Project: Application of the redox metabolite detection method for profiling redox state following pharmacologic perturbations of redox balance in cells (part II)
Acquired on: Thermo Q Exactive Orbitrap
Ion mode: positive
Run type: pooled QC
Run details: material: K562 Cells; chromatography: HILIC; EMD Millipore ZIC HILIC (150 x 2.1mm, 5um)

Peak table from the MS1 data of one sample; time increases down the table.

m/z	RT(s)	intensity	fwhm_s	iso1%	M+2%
130.086	773	3.4e5	17	-	-
988.644	773	2.0e5	26	-	-
175.144	773	1.7e5	22	-	-
243.157	773	1.4e5	26	-	-
177.102	773	1.1e5	41	-	-
112.112	773	7.1e4	26	-	-
987.645	773	6.9e4	9	-	-
203.052	773	5.8e4	20	-	-
679.898	773	5.4e4	17	-	-
158.081	773	5.2e4	30	-	-
578.882	773	5.1e4	20	-	-
988.409	775	1.9e5	11	-	-
988.820	775	1.8e5	20	-	-
313.175	775	1.2e5	228	-	-
235.080	775	8.8e4	24	-	-
250.050	775	8.6e4	17	-	-
476.934	775	6.4e4	20	-	-
306.075	775	6.2e4	9	-	-
225.196	775	4.7e4	11	-	-
988.703	777	2.0e5	26	-	-
621.818	777	8.8e4	24	-	-
392.129	777	6.8e4	13	-	-
333.086	777	6.5e4	30	-	-
988.525	779	2.2e5	26	-	-
933.608	779	2.2e5	22	-	-
934.054	779	1.2e5	13	-	-
933.553	779	1.2e5	13	191	-
932.888	779	6.3e4	13	-	-
598.067	781	1.0e6	15	18	6
603.023	781	7.4e5	15	17	-
422.035	781	4.1e5	15	-	-
933.775	781	3.2e5	31	-	-
625.004	781	3.2e5	15	22	-
563.977	781	2.5e5	28	25	-
933.664	781	2.5e5	17	-	-
581.041	781	2.3e5	15	-	-
545.965	781	1.9e5	24	-	-
933.999	781	1.8e5	11	-	-
988.879	781	1.6e5	24	-	-
884.787	781	1.6e5	13	-	-
567.963	781	1.4e5	28	-	-
586.993	781	8.2e4	24	-	-
618.987	781	7.0e4	15	-	-
646.986	781	6.0e4	11	-	-
547.967	781	5.9e4	26	-	-
476.078	781	5.8e4	11	-	-
448.363	781	5.7e4	48	-	-
318.966	781	5.6e4	13	-	-
464.373	781	5.0e4	9	-	-
545.980	784	3.2e5	26	-	-
933.831	784	2.9e5	20	-	-
561.944	784	2.1e5	26	-	-
988.938	784	1.1e5	20	-	-
643.943	784	1.0e5	26	-	-
583.925	784	1.0e5	28	-	-
444.031	784	7.5e4	28	-	-
120.055	784	6.5e4	41	-	-
212.106	784	6.4e4	17	-	-
659.921	784	6.0e4	15	-	-
431.383	784	5.7e4	37	-	-
988.761	786	1.6e5	13	-	-
988.466	786	1.6e5	15	-	-
665.925	786	7.1e4	26	-	-
308.090	786	5.1e4	15	-	-
177.113	786	5.1e4	22	-	-
152.056	788	1.2e5	35	-	-
203.150	788	5.4e4	22	-	-
455.080	792	6.8e5	13	17	-
477.062	792	1.6e5	13	-	-
487.213	792	1.1e5	18	-	-
828.589	792	7.8e4	9	-	-
499.044	792	6.1e4	11	-	-
538.163	792	4.9e4	17	-	-
325.160	794	1.3e5	20	-	-
933.665	794	1.1e5	9	-	-
157.170	794	5.6e4	15	-	-
714.809	797	7.0e5	42	-	-
612.622	797	9.0e4	18	-	-
428.275	797	7.4e4	39	-	-
177.957	797	6.5e4	35	-	-
372.065	797	5.4e4	31	-	-
186.912	797	5.3e4	15	-	-
149.060	797	4.9e4	11	-	-
164.930	799	2.0e5	24	-	-
714.390	799	1.7e5	11	-	-
660.055	799	1.5e5	11	-	-
218.984	799	9.9e4	31	-	-
169.122	799	4.7e4	15	-	-
137.065	801	1.9e5	26	-	-
203.006	801	6.3e4	24	-	-
265.179	801	5.5e4	52	-	-
316.188	801	4.7e4	15	-	-
933.607	803	1.2e5	13	-	-
217.950	803	7.5e4	22	-	-
102.055	803	6.5e4	17	-	-
147.162	803	6.3e4	9	-	-
238.180	803	6.0e4	76	-	-
90.091	803	5.6e4	11	-	-
162.929	803	5.3e4	18	-	-
780.064	803	5.2e4	13	-	-
779.518	805	3.4e5	24	-	-
779.426	805	3.1e5	35	-	-
715.059	805	2.5e5	28	-	-
138.068	805	1.9e5	28	-	-
857.568	805	1.3e5	37	-	-
659.515	805	9.2e4	17	-	-
257.153	805	6.8e4	18	-	-
278.202	805	5.6e4	57	-	-
374.062	805	4.8e4	22	-	-
82.014	805	4.8e4	26	-	-
714.975	808	4.5e5	17	-	-
659.978	808	2.7e5	20	-	-
857.468	808	1.1e5	22	-	-
305.018	808	6.4e4	31	-	-
659.670	810	2.8e5	33	-	-
147.118	810	1.9e5	13	-	-
137.076	810	1.9e5	26	-	-
779.334	810	1.7e5	26	-	-
189.134	810	1.7e5	17	-	-
612.693	810	1.4e5	9	-	-
225.052	810	1.3e5	31	-	-
387.030	810	9.4e4	26	-	-
229.073	810	8.3e4	11	-	-
127.061	810	7.2e4	46	-	-
185.060	810	6.6e4	11	-	-
111.092	810	6.1e4	15	-	-
102.091	810	5.4e4	13	-	-
219.195	810	5.1e4	13	-	-
714.725	812	8.6e5	35	-	-
191.076	812	7.8e5	24	-	-
129.102	812	7.5e5	20	-	-
714.642	812	6.8e5	39	-	-
355.154	812	6.4e5	72	17	-
714.558	812	6.1e5	37	88	-
714.475	812	4.7e5	33	-	-
659.747	812	3.5e5	22	-	-
659.824	812	3.1e5	17	-	-
289.053	812	2.7e5	24	-	-
147.106	812	2.3e5	11	-	-
399.144	812	2.2e5	37	-	-
714.391	812	2.0e5	26	-	-
311.035	812	1.9e5	15	-	-
137.066	812	1.6e5	17	-	-
359.163	812	1.1e5	17	-	-
283.036	812	1.0e5	24	-	-
130.091	812	1.0e5	17	-	-
255.097	812	1.0e5	39	-	-
231.069	812	1.0e5	33	-	-
210.108	812	9.6e4	20	-	-
509.090	812	9.3e4	22	-	-
429.141	812	8.2e4	13	-	-
487.108	812	7.5e4	17	-	-
409.011	812	7.0e4	13	-	-
413.164	812	6.6e4	13	-	-
267.059	812	6.2e4	13	-	-
185.069	812	5.6e4	11	-	-
261.242	812	5.6e4	13	-	-
171.100	812	4.7e4	17	-	-
84.081	814	8.0e5	20	-	-
218.186	814	6.4e5	63	12	-
659.899	814	3.5e5	26	-	-
779.608	814	3.4e5	33	-	-
293.217	814	2.5e5	13	-	-
226.086	814	2.4e5	22	-	-
779.698	814	2.4e5	9	-	-
137.077	814	1.5e5	20	-	-
670.102	814	1.2e5	20	-	-
252.997	814	1.1e5	144	-	-
331.164	814	1.1e5	15	-	-
451.123	814	7.1e4	13	-	-
267.112	814	6.9e4	24	-	-
112.076	814	6.8e4	11	-	-
191.102	814	6.8e4	17	-	-
209.074	814	6.0e4	28	-	-
254.149	814	5.2e4	11	-	-
155.127	816	9.9e5	20	-	-
659.593	816	2.6e5	22	-	-
779.791	816	2.4e5	31	-	-
148.110	816	2.4e5	20	-	-
147.119	816	2.0e5	13	-	-
464.017	816	1.5e5	13	-	-
857.167	816	1.4e5	17	-	-
189.081	816	9.8e4	17	-	-
147.121	816	9.6e4	11	-	-
130.091	816	7.7e4	11	-	-
353.146	816	7.5e4	13	-	-
177.109	816	6.4e4	20	-	-
485.999	816	6.3e4	17	-	-
315.187	816	5.1e4	13	-	-
125.096	816	5.0e4	11	-	-
367.043	816	5.0e4	9	-	-
266.078	816	5.0e4	26	-	-
137.103	819	4.4e5	20	-	-
468.181	819	4.1e5	13	17	-
665.127	819	1.6e5	9	-	-
857.368	819	1.2e5	39	-	-
779.882	819	1.2e5	48	-	-
360.032	819	1.1e5	13	-	-
512.146	819	9.3e4	11	-	-
258.060	819	8.9e4	9	-	-
